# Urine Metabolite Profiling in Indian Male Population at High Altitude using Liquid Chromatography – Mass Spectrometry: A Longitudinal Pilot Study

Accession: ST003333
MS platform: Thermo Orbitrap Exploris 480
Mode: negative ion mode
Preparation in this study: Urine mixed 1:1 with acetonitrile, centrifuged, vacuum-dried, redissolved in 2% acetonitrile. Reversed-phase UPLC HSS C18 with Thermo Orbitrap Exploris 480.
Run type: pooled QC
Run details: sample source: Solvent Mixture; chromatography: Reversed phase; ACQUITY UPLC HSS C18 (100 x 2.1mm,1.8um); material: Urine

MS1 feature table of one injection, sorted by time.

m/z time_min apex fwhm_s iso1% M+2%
393.063 6.77 4.3e6 6 - -
218.978 6.77 4.2e6 5 - -
497.201 6.77 3.5e6 23 - -
471.185 6.77 3.4e6 17 - -
411.128 6.77 3.0e6 10 - -
485.201 6.77 2.9e6 5 - -
747.305 6.77 2.4e6 14 - -
697.353 6.79 1.7e7 4 44 -
475.217 6.79 1.6e7 5 29 -
407.064 6.79 1.3e7 6 - -
364.102 6.79 1.2e7 4 - -
655.342 6.79 1.2e7 4 - -
276.087 6.79 1.2e7 4 - -
268.118 6.79 1.1e7 4 - -
251.139 6.79 1.1e7 4 - -
270.147 6.79 1.0e7 4 - -
206.952 6.79 9.0e6 6 - -
653.326 6.79 8.7e6 4 - -
429.048 6.79 8.5e6 9 - -
645.358 6.79 7.7e6 4 - -
629.290 6.79 7.6e6 4 - -
207.149 6.79 7.5e6 4 - -
226.017 6.79 7.3e6 4 - -
145.061 6.79 6.9e6 4 - -
531.279 6.79 6.9e6 4 - -
306.137 6.79 6.6e6 3 - -
489.232 6.79 6.4e6 5 - -
291.090 6.79 6.2e6 5 - -
643.343 6.79 6.0e6 4 - -
701.348 6.79 5.9e6 4 - -
305.126 6.79 5.8e6 4 - -
629.326 6.79 5.4e6 4 - -
341.123 6.79 5.1e6 5 - -
225.160 6.79 4.6e6 4 - -
681.358 6.79 4.2e6 4 - -
322.132 6.79 3.3e6 9 - -
603.311 6.79 2.4e6 4 - -
311.022 6.79 2.4e6 7 - -
457.170 6.81 8.7e6 6 - -
507.188 6.81 8.0e6 7 - -
461.201 6.81 7.4e6 21 - -
713.348 6.81 6.2e6 4 - -
316.121 6.81 3.7e6 10 - -
545.258 6.81 3.0e6 21 - -
315.107 6.81 2.6e6 5 - -
517.227 6.81 2.5e6 25 - -
733.325 6.81 2.4e6 15 - -
272.157 6.81 2.2e6 9 - -
385.112 6.82 1.9e7 7 17 -
203.128 6.82 1.7e7 4 - -
279.134 6.82 1.7e7 4 - -
153.092 6.82 1.6e7 5 - -
361.185 6.82 1.5e7 28 - -
308.033 6.82 6.7e6 4 - -
811.420 6.82 5.6e6 4 - -
595.249 6.82 5.4e6 6 - -
231.123 6.82 5.1e6 8 - -
205.089 6.82 3.2e6 6 - -
549.290 6.82 2.9e6 22 - -
245.012 6.82 2.5e6 12 - -
881.333 6.84 1.6e7 3 - -
229.035 6.84 1.4e7 23 25 -
825.335 6.84 1.1e7 4 60 106
897.373 6.84 9.9e6 3 - -
867.363 6.84 7.0e6 4 - -
179.071 6.84 6.9e6 7 - -
295.129 6.84 6.8e6 4 - -
449.237 6.84 5.4e6 7 - -
817.347 6.84 5.2e6 4 - -
553.136 6.84 4.7e6 4 - -
463.216 6.84 4.3e6 10 - -
469.170 6.84 3.8e6 9 - -
360.158 6.84 3.4e6 6 - -
361.095 6.84 3.1e6 6 - -
222.973 6.84 3.1e6 10 - -
803.368 6.84 3.0e6 7 - -
801.352 6.84 2.6e6 7 - -
281.069 6.86 1.1e7 5 - -
871.358 6.86 8.7e6 4 35 -
387.074 6.86 8.3e6 5 - -
411.110 6.86 7.6e6 5 - -
841.310 6.86 7.2e6 4 - -
259.118 6.86 5.9e6 9 - -
228.123 6.86 5.1e6 4 - -
765.259 6.86 4.8e6 4 - -
515.150 6.86 4.7e6 5 - -
825.315 6.86 4.6e6 7 - -
357.136 6.86 4.4e6 4 - -
799.300 6.86 3.8e6 13 - -
871.393 6.86 3.3e6 7 - -
282.134 6.86 3.2e6 8 - -
801.314 6.86 3.2e6 4 - -
450.175 6.86 3.1e6 6 - -
815.331 6.86 2.9e6 5 - -
787.300 6.86 2.8e6 11 - -
407.227 6.86 2.5e6 15 - -
884.360 6.86 2.5e6 6 - -
206.081 6.87 1.6e7 3 - -
229.017 6.87 1.4e7 5 - -
370.131 6.87 1.3e7 5 - -
386.126 6.87 1.2e7 5 - -
373.185 6.87 1.1e7 34 - -
347.170 6.87 9.5e6 14 - -
194.045 6.87 9.0e6 4 - -
396.111 6.87 8.5e6 5 - -
149.060 6.87 7.2e6 5 - -
343.084 6.87 7.2e6 5 - -
489.196 6.87 4.8e6 6 - -
247.027 6.87 4.8e6 5 - -
460.189 6.87 3.9e6 8 - -
885.373 6.87 3.7e6 12 - -
343.175 6.87 3.3e6 11 - -
428.173 6.87 3.0e6 6 - -
419.227 6.87 2.9e6 12 - -
342.137 6.87 2.9e6 4 - -
929.435 6.87 2.8e6 7 - -
289.165 6.87 2.7e6 9 - -
541.227 6.87 2.3e6 5 - -
375.201 6.89 1.5e7 12 23 -
532.184 6.89 1.1e7 3 - -
391.159 6.89 9.7e6 6 - -
320.153 6.89 9.0e6 5 - -
543.280 6.89 8.3e6 4 - -
335.076 6.89 6.1e6 4 - -
419.191 6.89 5.9e6 6 - -
309.101 6.89 5.0e6 5 - -
413.144 6.89 4.8e6 5 - -
547.274 6.89 4.6e6 17 - -
261.006 6.89 3.3e6 4 - -
421.206 6.89 2.3e6 25 - -
833.378 6.89 2.2e6 7 - -
334.132 6.91 1.9e7 8 - -
243.032 6.91 1.8e7 5 - -
431.227 6.91 1.8e7 8 25 -
363.201 6.91 1.8e7 12 17 -
217.017 6.91 1.5e7 6 - -
295.118 6.91 1.3e7 4 - -
349.058 6.91 7.5e6 4 - -
537.232 6.91 7.4e6 4 - -
261.043 6.91 6.6e6 4 - -
701.264 6.91 6.2e6 6 - -
441.121 6.91 5.0e6 4 - -
269.102 6.91 4.7e6 6 - -
289.074 6.91 4.6e6 4 - -
769.327 6.91 3.6e6 4 - -
420.168 6.91 3.4e6 4 - -
281.150 6.91 3.3e6 5 - -
519.243 6.91 3.2e6 24 - -
727.280 6.91 3.2e6 4 - -
181.086 6.91 2.6e6 11 - -
429.193 6.92 1.0e7 5 - -
357.190 6.92 9.6e6 4 - -
290.999 6.92 8.3e6 5 - -
881.378 6.92 8.2e6 4 61 -
291.090 6.92 7.5e6 6 - -
767.310 6.92 7.0e6 7 - -
435.185 6.92 5.8e6 6 - -
137.024 6.92 4.5e6 5 - -
487.159 6.92 3.6e6 4 - -
753.294 6.92 2.9e6 4 - -
927.418 6.92 2.8e6 11 - -
771.305 6.92 2.6e6 4 - -
779.274 6.92 2.6e6 7 - -
374.189 6.92 2.2e6 13 - -
203.128 6.94 1.2e7 9 - -
162.022 6.94 1.0e7 6 - -
317.069 6.94 8.8e6 4 - -
741.259 6.94 8.3e6 4 - -
398.126 6.94 8.0e6 5 - -
273.133 6.94 6.6e6 5 - -
231.032 6.94 6.3e6 4 - -
303.144 6.94 4.2e6 11 - -
943.414 6.94 3.9e6 11 - -
238.076 6.94 3.3e6 24 - -
293.106 6.94 3.2e6 7 - -
335.170 6.94 2.7e6 13 - -
423.110 6.96 9.0e6 8 - -
309.039 6.96 8.2e6 3 - -
813.352 6.96 7.8e6 4 - -
293.102 6.96 6.3e6 3 - -
368.116 6.96 5.6e6 8 - -
163.076 6.96 5.4e6 5 - -
349.149 6.96 5.1e6 11 - -
388.142 6.96 4.0e6 5 - -
548.306 6.96 3.7e6 5 - -
833.341 6.96 2.8e6 9 - -
585.253 6.96 2.3e6 4 - -
855.399 6.98 1.6e7 4 - -
285.133 6.98 1.5e7 11 - -
371.133 6.98 1.1e7 5 - -
867.362 6.98 1.0e7 5 - -
462.175 6.98 9.2e6 5 - -
503.248 6.98 9.0e6 19 26 -
414.121 6.98 4.9e6 6 - -
815.369 6.98 4.3e6 5 43 -
831.362 6.98 3.7e6 10 - -
364.048 6.98 3.4e6 4 - -
368.079 6.98 2.8e6 5 - -
290.105 6.98 2.7e6 9 - -
144.103 6.98 2.3e6 7 - -
303.217 6.98 2.2e6 6 - -
525.268 6.99 1.7e7 4 27 -
309.097 6.99 1.1e7 4 - -
483.258 6.99 6.2e6 6 - -
381.136 6.99 4.3e6 4 - -
315.144 6.99 4.1e6 12 - -
229.107 6.99 3.0e6 18 - -
582.199 6.99 3.0e6 5 - -
535.310 6.99 3.0e6 13 - -
388.204 6.99 2.4e6 23 - -
354.191 6.99 2.4e6 12 - -
363.165 7.01 1.7e7 4 - -
873.373 7.01 1.0e7 3 - -
861.409 7.01 7.3e6 6 37 -
521.258 7.01 6.6e6 5 - -
865.404 7.01 6.5e6 3 39 -
284.149 7.01 5.5e6 8 - -
409.095 7.01 5.1e6 9 - -
297.133 7.01 5.0e6 12 - -
743.403 7.01 4.6e6 6 - -
421.125 7.01 3.9e6 5 - -
185.118 7.01 3.5e6 32 - -
845.378 7.01 3.4e6 5 - -
789.316 7.01 3.1e6 18 - -
392.199 7.01 3.0e6 15 - -
513.268 7.01 2.4e6 14 - -
975.476 7.03 1.7e7 4 - -
325.128 7.03 1.2e7 7 - -
281.102 7.03 1.1e7 5 - -
355.102 7.03 9.0e6 4 - -
859.394 7.03 8.8e6 4 41 -
263.973 7.03 6.7e6 5 - -
193.050 7.03 5.7e6 4 - -
318.136 7.03 5.3e6 7 - -
745.326 7.03 4.8e6 7 - -
693.241 7.03 4.0e6 4 - -
763.282 7.03 3.7e6 3 - -
751.336 7.03 3.6e6 4 - -
144.066 7.03 2.9e6 99 - -
965.434 7.03 2.3e6 4 - -
536.214 7.03 2.2e6 5 - -
635.253 7.04 1.2e7 6 - -
357.154 7.04 1.2e7 4 - -
857.378 7.04 1.2e7 4 25 -
409.149 7.04 1.1e7 8 - -
459.149 7.04 9.5e6 5 - -
287.058 7.04 8.8e6 8 - -
338.069 7.04 7.4e6 5 - -
355.138 7.04 6.8e6 10 - -
568.241 7.04 5.3e6 4 - -
271.063 7.04 5.1e6 6 - -
329.123 7.04 3.4e6 11 - -
369.154 7.04 3.3e6 13 - -
359.206 7.04 3.2e6 16 - -
421.243 7.04 2.8e6 10 - -
341.069 7.04 2.7e6 6 - -
397.185 7.04 2.4e6 22 - -
357.100 7.04 2.4e6 10 - -
345.100 7.04 2.2e6 6 - -
441.175 7.06 1.6e7 9 25 43
742.399 7.06 9.2e6 6 - -
271.118 7.06 8.7e6 5 - -
255.159 7.06 7.9e6 12 - -
571.147 7.06 7.5e6 8 31 -
395.115 7.06 6.9e6 5 - -
327.090 7.06 6.2e6 5 - -
449.107 7.06 6.0e6 4 - -
401.216 7.06 5.9e6 33 - -
349.185 7.06 4.7e6 17 - -
345.063 7.06 4.4e6 5 - -
915.456 7.06 3.9e6 6 - -
863.424 7.06 3.9e6 11 - -
369.190 7.06 3.5e6 20 - -
311.112 7.06 3.3e6 10 - -
439.105 7.06 3.2e6 7 - -
747.341 7.06 2.8e6 9 - -
626.316 7.06 2.7e6 5 - -
221.081 7.06 2.5e6 13 - -
287.149 7.08 1.4e7 7 14 -
377.216 7.08 1.3e7 12 - -
655.222 7.08 1.1e7 4 - -
475.195 7.08 1.1e7 6 28 -
165.091 7.08 1.0e7 6 - -
253.143 7.08 7.7e6 6 - -
799.373 7.08 7.5e6 5 - -
391.159 7.08 7.1e6 5 - -
353.123 7.08 6.8e6 5 - -
270.079 7.08 6.0e6 4 - -
302.106 7.08 4.1e6 6 - -
698.373 7.08 2.5e6 6 - -
390.220 7.08 2.2e6 20 - -
725.264 7.09 1.2e7 3 - -
705.295 7.09 9.9e6 4 - -
372.147 7.09 9.5e6 5 - -
161.060 7.09 9.0e6 4 - -
299.149 7.09 7.7e6 8 21 -
415.159 7.09 5.9e6 19 - -
374.163 7.09 4.9e6 6 - -
507.206 7.09 4.8e6 4 - -
319.048 7.09 4.5e6 5 - -
469.170 7.09 4.1e6 5 - -
821.378 7.09 3.7e6 9 - -
263.128 7.09 3.2e6 9 - -
281.011 7.09 3.0e6 6 - -
801.389 7.09 2.6e6 11 - -
217.017 7.11 1.2e7 6 - -
211.097 7.11 1.1e7 10 - -
403.196 7.11 1.1e7 13 - -
775.336 7.11 1.0e7 4 - -
371.170 7.11 7.4e6 4 - -
501.232 7.11 6.1e6 12 - -
729.295 7.11 5.8e6 7 53 -
727.279 7.11 5.2e6 8 - -
293.149 7.11 5.0e6 5 - -
659.253 7.11 2.3e6 6 - -
239.092 7.13 1.7e7 4 - -
463.253 7.13 1.1e7 5 31 -
389.216 7.13 1.0e7 18 - -
817.384 7.13 9.7e6 4 - -
375.074 7.13 9.3e6 4 - -
167.107 7.13 7.9e6 6 - -
731.257 7.13 6.9e6 4 - -
437.144 7.13 6.8e6 6 - -
346.131 7.13 5.8e6 7 - -
301.201 7.13 5.4e6 5 - -
624.336 7.13 4.6e6 6 - -
873.409 7.13 2.9e6 4 - -
293.138 7.13 2.3e6 7 - -
391.196 7.14 1.8e7 14 - -
359.133 7.14 1.7e7 7 - -
327.107 7.14 1.4e7 6 - -
397.112 7.14 1.3e7 4 - -
359.170 7.14 1.2e7 5 - -
295.165 7.14 9.4e6 6 - -
339.143 7.14 7.4e6 7 - -
527.284 7.14 6.2e6 5 - -
301.164 7.14 5.8e6 7 - -
285.043 7.14 5.5e6 5 - -
569.131 7.14 3.7e6 11 - -
627.136 7.14 3.1e6 5 - -
275.091 7.14 3.0e6 8 - -
513.232 7.14 2.2e6 13 - -
319.139 7.16 1.5e7 5 - -
471.222 7.16 1.2e7 5 23 -
533.295 7.16 7.3e6 7 28 -
626.352 7.16 6.1e6 4 - -
234.113 7.16 4.9e6 4 - -
435.258 7.16 4.0e6 4 - -
549.163 7.16 3.9e6 8 - -
367.175 7.16 3.7e6 9 - -
567.115 7.16 3.2e6 5 - -
777.298 7.16 3.0e6 5 - -
557.294 7.16 2.7e6 11 - -
769.307 7.16 2.3e6 5 - -
283.165 7.18 1.6e7 4 - -
269.138 7.18 1.5e7 9 17 -
553.136 7.18 1.4e7 8 29 -
525.268 7.18 1.4e7 5 - -
311.149 7.18 1.3e7 6 - -
381.136 7.18 9.8e6 5 - -
309.145 7.18 9.8e6 5 - -
274.111 7.18 9.6e6 4 - -
640.331 7.18 6.3e6 5 - -
643.367 7.18 5.8e6 5 - -
169.123 7.18 5.4e6 5 - -
817.365 7.18 4.9e6 3 - -
473.237 7.18 4.3e6 21 - -
358.131 7.18 4.2e6 6 - -
259.154 7.18 4.2e6 8 - -
683.199 7.18 3.9e6 6 - -
399.201 7.18 3.4e6 13 - -
163.076 7.19 1.8e7 5 - -
723.266 7.19 1.0e7 4 - -
681.239 7.19 1.0e7 5 - -
523.253 7.19 1.0e7 5 - -
373.149 7.19 8.9e6 4 - -
295.154 7.19 8.7e6 5 - -
483.258 7.19 8.1e6 5 - -
385.185 7.19 7.6e6 5 - -
157.123 7.19 5.8e6 4 - -
657.273 7.19 4.2e6 4 - -
289.164 7.19 3.1e6 6 - -
149.060 7.19 3.0e6 6 - -
530.295 7.19 2.8e6 9 - -
821.356 7.19 2.7e6 8 - -
445.188 7.19 2.6e6 5 - -
235.133 7.21 1.6e7 4 - -
673.251 7.21 1.4e7 5 34 -
655.240 7.21 1.3e7 3 - -
373.185 7.21 9.7e6 5 - -
745.362 7.21 8.9e6 6 51 -
751.316 7.21 8.2e6 6 - -
749.302 7.21 7.2e6 5 37 -
725.282 7.21 4.7e6 6 - -
669.275 7.21 4.5e6 7 - -
499.216 7.21 2.8e6 31 - -
176.027 7.21 2.5e6 31 - -
677.246 7.23 1.5e7 5 43 -
405.175 7.23 1.5e7 6 28 -
633.220 7.23 9.4e6 5 - -
